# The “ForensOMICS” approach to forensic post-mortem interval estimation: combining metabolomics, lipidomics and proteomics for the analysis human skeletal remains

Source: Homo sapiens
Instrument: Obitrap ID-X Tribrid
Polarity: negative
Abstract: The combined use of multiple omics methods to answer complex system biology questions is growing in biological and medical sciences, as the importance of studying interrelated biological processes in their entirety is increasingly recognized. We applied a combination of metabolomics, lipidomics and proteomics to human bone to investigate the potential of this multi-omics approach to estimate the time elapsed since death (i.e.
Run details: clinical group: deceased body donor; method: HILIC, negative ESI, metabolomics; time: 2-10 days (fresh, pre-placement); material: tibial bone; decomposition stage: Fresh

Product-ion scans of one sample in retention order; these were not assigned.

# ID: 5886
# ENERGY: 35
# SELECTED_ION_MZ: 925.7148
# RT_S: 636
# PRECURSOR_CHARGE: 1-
| 质荷比 | 相对强度 |
| ---: | ---: |
| 95.1313 | 28 |
| 101.9341 | 34 |
| 116.0463 | 37 |
| 124.9399 | 40 |
| 190.7878 | 58 |
| 276.0059 | 64 |
| 447.7045 | 53 |
| 480.2114 | 56 |
| 705.4874 | 82 |
| 747.5439 | 71 |
| 819.5818 | 100 |

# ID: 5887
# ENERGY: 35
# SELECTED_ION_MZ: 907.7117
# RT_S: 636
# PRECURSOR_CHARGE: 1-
| 质荷比 | 相对强度 |
| ---: | ---: |
| 95.9944 | 33 |
| 112.0955 | 35 |
| 146.9375 | 52 |
| 166.9673 | 56 |
| 304.1225 | 60 |
| 312.0981 | 63 |
| 328.9821 | 56 |
| 355.2915 | 72 |
| 421.7263 | 73 |
| 448.8852 | 65 |
| 526.0366 | 76 |
| 622.3270 | 71 |
| 628.5444 | 64 |
| 802.7575 | 65 |
| 861.6290 | 100 |

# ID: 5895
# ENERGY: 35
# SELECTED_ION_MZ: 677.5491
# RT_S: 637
| 质荷比 | 相对强度 |
| ---: | ---: |
| 91.9405 | 15 |
| 92.0423 | 14 |
| 133.0022 | 15 |
| 252.1147 | 15 |
| 677.5488 | 100 |

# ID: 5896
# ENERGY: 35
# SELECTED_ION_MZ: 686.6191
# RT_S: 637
| 质荷比 | 相对强度 |
| ---: | ---: |
| 130.9453 | 24 |
| 313.9758 | 26 |
| 330.2741 | 26 |
| 383.4492 | 23 |
| 508.3243 | 100 |
| 533.9288 | 24 |
| 584.7938 | 20 |
| 639.0767 | 23 |
| 640.4185 | 45 |
| 654.0974 | 23 |

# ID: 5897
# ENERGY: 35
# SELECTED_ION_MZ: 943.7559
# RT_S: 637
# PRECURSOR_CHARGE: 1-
| 质荷比 | 相对强度 |
| ---: | ---: |
| 104.0205 | 53 |
| 120.0763 | 53 |
| 121.9812 | 54 |
| 143.0042 | 74 |
| 192.8472 | 79 |
| 192.9830 | 83 |
| 266.8754 | 84 |
| 298.9233 | 100 |
| 300.2424 | 95 |
| 416.4059 | 91 |
| 425.2815 | 98 |
| 431.3411 | 79 |
| 437.2402 | 94 |
| 537.0992 | 93 |

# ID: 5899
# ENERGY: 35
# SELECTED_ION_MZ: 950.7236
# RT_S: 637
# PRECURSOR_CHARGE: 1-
| 质荷比 | 相对强度 |
| ---: | ---: |
| 104.8945 | 67 |
| 113.9638 | 48 |
| 180.1130 | 56 |
| 180.9075 | 67 |
| 195.1522 | 66 |
| 500.8851 | 85 |
| 567.1194 | 90 |
| 673.6224 | 78 |
| 772.1091 | 83 |
| 879.1315 | 100 |

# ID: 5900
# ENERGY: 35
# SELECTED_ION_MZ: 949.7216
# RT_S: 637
| 质荷比 | 相对强度 |
| ---: | ---: |
| 104.8518 | 48 |
| 182.8364 | 75 |
| 195.7706 | 67 |
| 254.9504 | 78 |
| 296.6864 | 77 |
| 322.3773 | 81 |
| 445.1594 | 85 |
| 684.3528 | 81 |
| 943.6710 | 100 |

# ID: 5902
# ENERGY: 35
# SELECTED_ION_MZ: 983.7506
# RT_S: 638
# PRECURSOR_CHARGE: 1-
| 质荷比 | 相对强度 |
| ---: | ---: |
| 135.1151 | 59 |
| 174.1190 | 75 |
| 195.0240 | 72 |
| 195.9310 | 88 |
| 214.2427 | 82 |
| 223.8252 | 73 |
| 242.1476 | 86 |
| 370.0945 | 87 |
| 375.0683 | 89 |
| 430.6878 | 92 |
| 480.3250 | 100 |

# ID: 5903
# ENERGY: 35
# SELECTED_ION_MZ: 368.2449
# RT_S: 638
| 质荷比 | 相对强度 |
| ---: | ---: |
| 68.8784 | 37 |
| 73.0036 | 35 |
| 87.0714 | 34 |
| 140.9397 | 36 |
| 199.0443 | 59 |
| 222.0219 | 31 |
| 224.0761 | 84 |
| 296.0970 | 39 |
| 301.3343 | 40 |
| 324.0915 | 100 |

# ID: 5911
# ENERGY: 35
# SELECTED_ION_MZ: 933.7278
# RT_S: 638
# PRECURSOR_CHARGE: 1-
| 质荷比 | 相对强度 |
| ---: | ---: |
| 95.0813 | 42 |
| 103.9398 | 60 |
| 112.9849 | 90 |
| 129.0009 | 64 |
| 132.8631 | 64 |
| 151.0968 | 69 |
| 243.1328 | 93 |
| 249.0437 | 83 |
| 491.3605 | 100 |
| 510.3338 | 82 |
| 566.2441 | 93 |
| 852.2349 | 95 |

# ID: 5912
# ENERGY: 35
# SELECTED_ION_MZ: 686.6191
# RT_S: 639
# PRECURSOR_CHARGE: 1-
| 质荷比 | 相对强度 |
| ---: | ---: |
| 82.0815 | 14 |
| 104.8728 | 16 |
| 110.0114 | 16 |
| 148.0774 | 18 |
| 202.2092 | 18 |
| 280.8217 | 17 |
| 462.2837 | 48 |
| 473.7660 | 17 |
| 552.3337 | 100 |
| 642.3849 | 55 |
| 651.8651 | 18 |

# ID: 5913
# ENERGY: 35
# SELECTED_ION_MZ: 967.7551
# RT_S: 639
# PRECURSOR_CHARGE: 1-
| 质荷比 | 相对强度 |
| ---: | ---: |
| 97.0859 | 52 |
| 110.0716 | 55 |
| 111.9409 | 51 |
| 138.0296 | 74 |
| 146.8406 | 73 |
| 151.1879 | 74 |
| 195.0548 | 78 |
| 220.2461 | 83 |
| 436.1324 | 99 |
| 443.3054 | 95 |
| 542.9526 | 100 |
| 655.1346 | 93 |
| 675.9985 | 90 |
| 713.1873 | 97 |
| 770.8309 | 96 |
